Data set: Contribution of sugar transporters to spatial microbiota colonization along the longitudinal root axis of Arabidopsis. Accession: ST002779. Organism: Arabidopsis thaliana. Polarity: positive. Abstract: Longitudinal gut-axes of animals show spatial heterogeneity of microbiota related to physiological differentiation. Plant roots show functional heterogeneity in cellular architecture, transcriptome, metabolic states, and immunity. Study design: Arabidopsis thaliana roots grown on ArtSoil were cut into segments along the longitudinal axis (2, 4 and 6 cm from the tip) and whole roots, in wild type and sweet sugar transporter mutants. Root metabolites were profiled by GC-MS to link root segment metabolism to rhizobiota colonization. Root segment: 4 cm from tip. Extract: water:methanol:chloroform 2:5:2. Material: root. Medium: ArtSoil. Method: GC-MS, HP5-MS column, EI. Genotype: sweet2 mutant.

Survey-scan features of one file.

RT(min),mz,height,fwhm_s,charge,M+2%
9.00,117.0,1.3e4,2,-,-
9.00,112.0,1.2e4,1,1,-
9.02,174.1,4.3e4,1,1,9
9.03,73.1,4.0e4,4,-,-
9.03,247.1,1.4e4,1,-,-
9.09,341.0,2.7e4,1,1,25
9.09,429.1,1.3e4,1,-,-
9.28,189.0,1.2e4,1,1,-
9.32,184.0,1.2e4,2,1,10
9.51,73.1,6.2e4,2,1,-
9.51,215.1,3.9e4,1,1,6
9.51,132.0,1.2e4,1,-,-
9.51,69.1,1.6e5,1,-,-
9.51,111.1,1.1e5,1,1,29
9.51,71.1,6.5e4,1,-,-
9.51,114.1,3.3e4,1,-,-
9.51,85.1,3.1e4,1,-,-
9.51,70.1,2.2e4,1,-,-
9.51,96.1,2.1e4,1,-,-
9.51,110.1,2.0e4,1,-,-
9.51,67.0,1.1e4,2,-,-
9.51,115.1,5.1e5,1,1,6
9.51,145.1,5.0e5,1,1,-
9.51,97.1,4.9e5,1,1,3
9.51,127.1,2.8e5,1,-,-
9.51,129.1,2.0e5,1,1,14
9.51,128.1,1.0e5,1,-,-
9.51,109.1,9.8e4,1,-,-
9.51,72.1,7.1e4,1,-,-
9.51,83.1,4.7e4,1,-,-
9.51,87.1,4.2e4,1,1,19
9.51,201.2,3.2e4,1,1,3
9.51,84.1,3.2e4,1,-,-
9.51,95.1,2.1e4,1,-,-
9.51,82.1,1.7e4,1,-,-
9.59,193.1,1.2e4,2,1,8
9.60,204.1,1.9e5,1,1,8
9.60,218.1,1.1e5,1,1,9
9.60,73.1,8.4e4,2,1,-
9.60,100.0,2.4e4,2,-,-
9.60,188.1,1.9e4,1,-,-
9.60,278.1,1.3e4,1,1,13
9.64,156.1,3.3e4,1,1,6
9.82,117.0,1.2e4,2,1,-
9.83,201.2,3.1e4,1,1,6
9.83,145.1,1.5e4,1,-,-
9.90,73.1,8.4e4,2,1,-
9.90,218.1,8.0e4,2,-,-
9.90,219.1,7.6e4,2,-,-
9.90,117.0,4.9e4,2,1,7
9.90,291.1,3.0e4,2,-,-
9.90,101.1,2.1e4,2,-,-
9.90,220.1,2.1e4,1,-,-
9.90,292.1,1.9e4,2,-,-
9.90,100.0,1.1e4,2,-,-
9.90,129.0,1.1e4,2,-,-
9.90,128.1,1.6e4,2,-,-
9.91,71.1,1.4e4,2,-,-
9.99,221.1,4.7e4,2,1,13
9.99,73.0,4.4e4,2,-,-
9.99,281.0,1.7e4,2,1,-
10.03,72.1,1.4e4,2,-,-
10.03,114.1,1.1e4,1,-,-
10.03,201.1,3.5e4,2,1,6
10.03,145.1,1.7e4,2,-,-
10.07,220.1,1.4e4,2,1,9
10.22,73.0,3.2e4,2,-,-
10.22,160.1,2.3e4,2,1,6
10.39,218.1,4.2e4,2,1,9
10.46,243.1,2.2e4,2,1,10
10.72,71.1,1.1e4,1,-,-
10.77,155.1,2.5e4,1,1,5
10.87,131.0,1.2e4,3,-,-
10.92,73.1,7.6e4,2,1,-
10.92,233.1,2.8e4,2,1,10
10.92,245.1,1.5e4,2,1,11
10.92,133.0,1.3e4,2,-,-
10.92,189.1,1.2e4,2,-,-
11.02,174.1,1.5e4,4,1,10
11.02,73.1,5.0e4,2,1,-
11.03,117.1,3.1e4,2,1,9
11.03,116.0,1.8e4,2,-,-
11.11,73.1,1.2e5,2,1,-
11.11,83.1,1.2e5,2,1,3
11.11,97.1,1.0e5,2,1,6
11.11,75.0,8.2e4,2,1,-
11.11,143.0,6.1e4,2,1,24
11.11,69.1,4.9e4,2,-,-
11.11,117.0,4.1e4,2,1,9
11.11,125.1,2.8e4,2,-,-
11.11,129.0,1.8e4,2,-,-
11.11,96.1,1.2e4,2,-,-
11.11,159.1,1.8e5,2,1,6
11.11,155.1,1.0e5,2,1,5
11.11,216.1,6.7e4,2,1,6
11.11,245.1,5.8e4,2,1,7
11.11,215.1,5.8e4,2,-,-
11.11,139.1,3.9e4,2,1,28
11.11,231.1,2.6e4,2,1,6
11.11,213.1,2.5e4,2,-,-
11.11,111.1,2.5e4,2,1,-
11.11,127.1,2.2e4,2,1,-
11.11,109.1,1.6e4,2,-,-
11.11,229.1,1.5e4,2,1,-
11.23,217.0,1.2e4,2,-,-
11.24,232.1,1.8e5,2,1,9
11.24,218.1,3.3e4,2,1,10
11.24,100.0,3.0e4,2,1,7
11.24,188.1,1.5e4,2,1,15
11.24,202.0,1.4e4,2,1,28
11.25,73.1,1.2e5,3,1,-
11.26,156.1,3.2e5,2,1,5
11.27,258.1,3.6e4,2,1,9
11.27,230.1,2.7e4,2,1,-
11.28,84.0,1.8e4,2,1,-
11.32,174.1,1.6e5,2,1,8
11.32,73.1,5.0e4,2,-,-
11.32,86.0,1.3e4,2,-,-
11.33,304.1,5.1e4,2,1,14
11.38,73.1,7.3e4,2,1,-
11.38,97.1,5.2e4,2,1,21
11.38,117.0,3.5e4,2,1,10
11.38,245.1,2.1e4,2,1,7
11.38,213.1,1.9e4,2,1,-
11.38,111.1,1.7e4,2,1,29
11.38,115.1,1.6e4,2,-,-
11.38,109.1,1.2e4,2,-,-
11.39,173.1,6.9e4,2,1,7
11.39,155.1,5.1e4,2,-,-
11.39,83.1,2.3e4,2,1,21
11.39,159.1,2.3e4,2,1,7
11.39,229.1,2.3e4,2,1,-
11.39,157.0,2.0e4,2,1,-
11.39,231.1,2.0e4,2,1,7
11.39,143.0,1.3e4,2,-,-
11.39,139.1,1.2e4,2,1,22
11.40,314.1,2.2e4,2,1,16
11.46,263.2,1.1e5,2,1,6
11.46,278.2,1.8e4,2,1,6
11.51,239.0,2.2e4,1,1,10
11.51,342.1,1.1e4,2,-,-
11.62,207.0,1.5e4,11,1,16
11.62,221.1,3.0e4,2,1,13
11.69,217.1,2.1e4,1,1,9
11.78,383.2,2.1e4,2,1,12
11.79,363.1,1.9e4,2,1,7
11.80,148.1,2.2e5,2,1,1
11.80,174.1,9.6e4,2,1,5
11.80,133.1,1.9e4,2,-,-
11.92,159.1,1.1e4,2,1,11
11.93,117.0,1.2e4,3,-,-
11.93,306.1,1.2e4,2,1,17
11.93,205.1,1.1e4,2,1,-
12.04,342.2,4.6e4,2,1,16
12.04,239.0,3.5e4,2,1,10
12.18,246.1,1.1e5,2,1,9
12.18,73.0,4.8e4,2,-,-
12.18,128.1,2.4e4,2,-,-
12.18,156.1,2.2e4,2,1,14
12.18,230.1,1.2e4,2,1,14
12.35,174.1,1.6e4,2,-,-
12.38,117.0,1.5e4,2,1,-
12.39,257.2,1.6e4,2,1,6
12.67,73.1,5.3e4,2,-,-
12.67,116.1,2.7e4,2,-,-
12.67,231.1,2.3e4,2,1,13
12.67,141.1,1.8e4,2,1,10
12.67,132.0,1.5e4,2,-,-
12.67,188.1,1.3e4,2,-,-
12.67,117.0,1.1e4,2,-,-
12.82,103.0,2.1e4,2,1,13
12.82,217.1,2.0e4,2,1,11
12.82,307.1,1.4e4,2,1,14
12.86,173.1,2.6e4,2,1,8
12.86,156.1,1.8e4,2,-,-
12.86,155.1,1.3e4,2,-,-
12.90,268.1,1.2e4,2,1,12
12.91,277.2,2.5e4,2,1,9
12.91,292.2,1.1e4,2,1,10
12.96,97.1,1.7e4,2,-,-
13.02,100.1,2.9e4,2,-,-
13.03,73.1,8.7e4,2,1,-
13.04,204.1,8.7e4,1,1,10
13.04,217.1,8.3e4,1,1,10
13.04,333.2,2.1e4,2,1,16
13.04,191.1,1.8e4,1,1,12
13.04,129.0,1.5e4,1,-,-
13.04,189.0,1.4e4,1,1,-
13.07,221.1,1.6e4,2,1,12
13.25,73.1,1.9e5,2,1,-
13.25,103.0,9.7e4,2,1,6
13.25,117.0,3.6e4,2,1,9
13.25,203.1,2.2e4,2,-,-
13.25,227.1,1.4e4,1,1,-
13.25,317.1,1.2e4,2,1,-
13.26,217.1,2.4e5,2,1,10
13.26,205.1,1.3e5,2,1,13
13.26,319.2,1.0e5,2,1,15
13.26,307.1,6.7e4,2,1,15
13.26,129.0,5.9e4,2,1,-
13.26,189.1,4.7e4,2,-,-
13.26,204.1,4.3e4,2,-,-
13.26,133.0,2.2e4,2,-,-
13.26,191.1,2.1e4,2,1,12
13.26,277.1,2.0e4,2,1,17
13.26,243.1,1.8e4,2,1,20
13.26,332.1,1.8e4,2,-,-
13.26,157.1,1.2e4,2,1,15
13.26,190.0,1.2e4,2,-,-
13.42,117.1,2.1e4,2,1,11
13.50,171.0,2.1e4,2,1,14
13.50,243.1,1.9e4,2,1,-
13.50,100.0,1.2e4,2,-,-
13.52,217.1,3.0e4,2,-,-
13.52,333.1,1.6e4,2,-,-
13.52,292.1,1.5e4,2,1,15
13.52,103.0,1.4e4,3,1,-
13.52,205.1,2.5e4,2,1,-
13.53,299.1,1.4e4,2,1,-
13.53,357.1,1.1e4,1,1,17
13.56,156.1,2.9e5,2,1,5
13.56,155.1,1.6e5,2,-,-
13.56,126.0,1.9e4,2,-,-
13.56,145.1,1.5e4,2,-,-
13.56,100.0,1.5e4,2,-,-
13.56,139.1,1.5e4,2,-,-
13.56,114.1,1.3e4,2,-,-
13.56,245.1,8.3e4,2,1,10
13.56,203.1,3.5e4,2,-,-
13.56,131.0,2.9e4,2,-,-
13.56,128.0,2.5e4,2,-,-
13.56,347.2,2.0e4,2,1,17
13.56,229.1,1.7e4,2,-,-
13.56,227.1,1.5e4,2,-,-
13.56,73.1,2.0e5,2,1,-
13.57,133.0,1.9e4,3,-,-
13.57,129.0,1.3e4,2,-,-
13.57,257.1,1.5e4,2,1,-
13.57,217.1,3.3e5,2,1,11
13.57,232.1,3.5e4,2,1,10
13.57,191.1,2.1e4,2,1,12
13.57,305.1,1.9e4,2,1,15
13.58,450.2,2.6e4,1,1,22
13.59,253.0,1.3e4,2,1,29
13.68,295.1,3.8e4,1,1,12
13.68,221.0,1.1e4,2,1,11
13.74,292.1,1.3e4,2,1,14
13.84,334.2,1.3e4,2,1,14
13.97,204.1,1.3e4,2,1,11
14.01,273.1,5.4e4,2,1,13
14.01,347.1,1.2e4,2,1,19
14.01,363.1,1.1e4,2,1,15
14.01,375.1,1.1e4,2,1,19
14.08,258.2,8.0e4,2,1,6
14.08,160.1,1.5e4,2,-,-
14.08,132.0,1.1e4,2,-,-
14.08,117.0,2.3e4,2,1,10
14.08,285.2,2.1e4,2,1,7
14.28,73.1,1.2e5,2,1,-
14.28,173.0,6.9e4,2,1,6
14.28,157.0,5.2e4,2,1,7
14.28,316.1,4.3e4,2,1,11
14.28,129.0,1.9e4,2,-,-
14.28,290.1,1.4e4,2,1,12
14.28,133.0,1.4e4,3,-,-
14.29,246.1,1.1e4,2,-,-
14.36,264.1,1.1e4,2,-,-
14.39,221.1,1.2e4,2,-,-
14.39,245.1,3.3e4,2,-,-
14.50,173.0,1.2e4,3,1,-
14.53,217.1,1.1e5,2,1,10
14.53,73.1,1.0e5,3,1,-
14.53,103.0,9.5e4,2,1,6
14.53,277.1,1.7e4,2,1,17
14.53,133.0,1.6e4,2,-,-
14.53,189.0,1.4e4,2,-,-
14.53,205.1,1.2e4,2,-,-
14.53,307.2,7.9e4,2,1,17
14.58,275.1,1.5e4,2,-,-
14.58,292.1,1.1e4,2,-,-
14.59,205.1,2.9e4,2,1,-
14.59,219.1,1.4e4,3,-,-
14.59,261.1,2.3e4,2,-,-
14.59,117.0,1.3e4,3,1,16
14.60,73.1,2.1e5,2,1,-
14.60,331.2,1.6e5,2,1,16
14.60,188.1,6.0e4,2,-,-
14.60,187.1,4.4e4,1,-,-
14.60,431.2,4.4e4,2,1,24
14.60,446.2,4.1e4,2,1,21
14.60,100.0,4.0e4,2,-,-
14.60,189.1,3.9e4,2,-,-
14.60,243.1,3.8e4,2,1,30
14.60,201.1,2.5e4,2,-,-
14.60,171.0,2.1e4,2,-,-
14.60,146.1,1.9e4,2,-,-
14.60,316.1,1.9e4,2,-,-
14.60,173.0,1.8e4,2,-,-
14.60,133.0,1.6e4,3,-,-
14.60,357.1,1.5e4,2,1,29
14.60,130.0,1.2e4,2,-,-
14.60,172.1,1.2e4,2,-,-
14.60,190.1,1.2e4,2,-,-
14.60,356.1,1.2e4,2,-,-
14.61,217.1,9.1e4,3,1,-
14.61,103.0,6.6e4,2,1,9
14.61,307.1,6.3e4,2,1,15
14.61,277.1,1.3e4,2,-,-
14.64,518.3,1.6e4,2,1,-
14.64,428.2,1.1e4,2,1,22
14.68,204.1,3.7e4,2,-,-
14.68,191.1,1.8e4,2,1,12
14.75,232.1,2.7e4,2,-,-
14.75,142.0,1.6e4,2,-,-
14.75,116.0,1.4e4,2,-,-
14.75,128.1,1.3e4,2,-,-
14.75,256.1,1.1e4,2,-,-
14.75,319.2,2.3e6,2,1,15
14.75,205.1,1.6e6,2,1,10
14.75,73.1,1.3e6,2,1,9
14.75,147.1,1.0e6,2,1,10
14.75,160.1,8.5e5,2,1,5
14.75,217.1,6.9e5,2,1,10
14.75,103.0,3.1e5,2,1,17
14.75,157.0,2.6e5,2,1,10
14.75,129.0,2.4e5,2,-,-
14.75,229.1,2.0e5,2,-,-
14.75,117.0,2.0e5,2,1,9
14.75,204.1,1.8e5,2,-,-
14.75,189.1,1.7e5,2,-,-
14.75,133.0,1.6e5,2,1,8
14.75,191.1,9.5e4,2,1,9
14.75,307.1,9.5e4,2,1,13
14.75,291.1,9.2e4,2,1,19
14.75,305.1,8.5e4,2,-,-
14.75,231.1,8.3e4,2,-,-
14.75,89.0,7.4e4,2,1,6
14.75,277.1,7.3e4,2,-,-
14.75,364.2,7.0e4,2,-,-
14.75,201.1,6.2e4,2,-,-
14.75,230.1,6.0e4,2,-,-
14.75,131.0,5.7e4,2,-,-
14.75,274.1,5.6e4,2,-,-
14.75,262.1,5.4e4,2,1,11
14.75,130.1,5.0e4,2,-,-
14.75,216.1,4.6e4,2,-,-
14.75,233.1,4.5e4,2,-,-
14.75,190.1,4.3e4,2,-,-
14.75,163.0,3.9e4,2,1,9
14.75,221.1,3.9e4,2,1,13
14.75,365.2,3.3e4,2,-,-
14.75,306.1,3.2e4,2,-,-
14.75,143.0,3.2e4,2,-,-
14.75,234.1,3.1e4,2,1,9
14.75,100.1,2.8e4,2,-,-
14.75,101.0,2.7e4,2,-,-
14.75,300.1,2.6e4,2,1,-
14.75,244.1,2.6e4,2,-,-
14.75,278.1,2.5e4,2,-,-
14.75,177.1,2.5e4,2,1,12
14.75,246.1,2.4e4,2,-,-
14.75,203.1,2.4e4,2,-,-
14.75,374.2,2.3e4,2,1,-
14.75,269.1,2.2e4,2,-,-
14.75,376.2,2.1e4,2,1,15
14.75,114.0,2.1e4,2,-,-
14.75,172.1,2.1e4,2,-,-
14.75,175.0,2.0e4,2,-,-
14.75,173.1,1.9e4,2,-,-
14.75,102.1,1.9e4,2,-,-
14.75,210.1,1.8e4,2,1,14
14.75,275.1,1.8e4,2,-,-
14.75,343.1,1.7e4,2,-,-
14.75,186.1,1.7e4,2,-,-
14.75,83.0,1.7e4,2,-,-
14.75,145.0,1.7e4,2,-,-
14.75,243.1,1.6e4,2,-,-
14.75,366.2,1.5e4,2,1,8
14.75,215.1,1.5e4,2,-,-
14.75,466.3,1.5e4,2,1,17
14.75,344.1,1.5e4,2,-,-
14.75,276.1,1.5e4,2,-,-
14.75,332.1,1.5e4,2,-,-
14.75,115.0,1.4e4,2,-,-
14.75,464.3,1.3e4,2,1,-
14.75,302.1,1.3e4,2,-,-
14.75,247.1,1.2e4,2,-,-
14.75,279.1,1.2e4,2,1,-
14.75,245.1,1.2e4,2,-,-
14.75,132.0,1.1e4,2,-,-
14.75,202.1,1.6e4,2,-,-
14.75,127.0,1.4e4,6,-,-
14.80,174.1,1.6e4,2,-,-
14.90,73.1,2.9e5,2,1,-
14.90,133.0,4.3e4,2,1,9
14.90,229.1,3.6e4,2,-,-
14.90,149.0,2.6e4,3,1,6
14.90,89.0,1.9e4,2,1,-
14.90,191.1,1.5e4,2,1,13
14.90,235.1,1.1e4,2,1,11
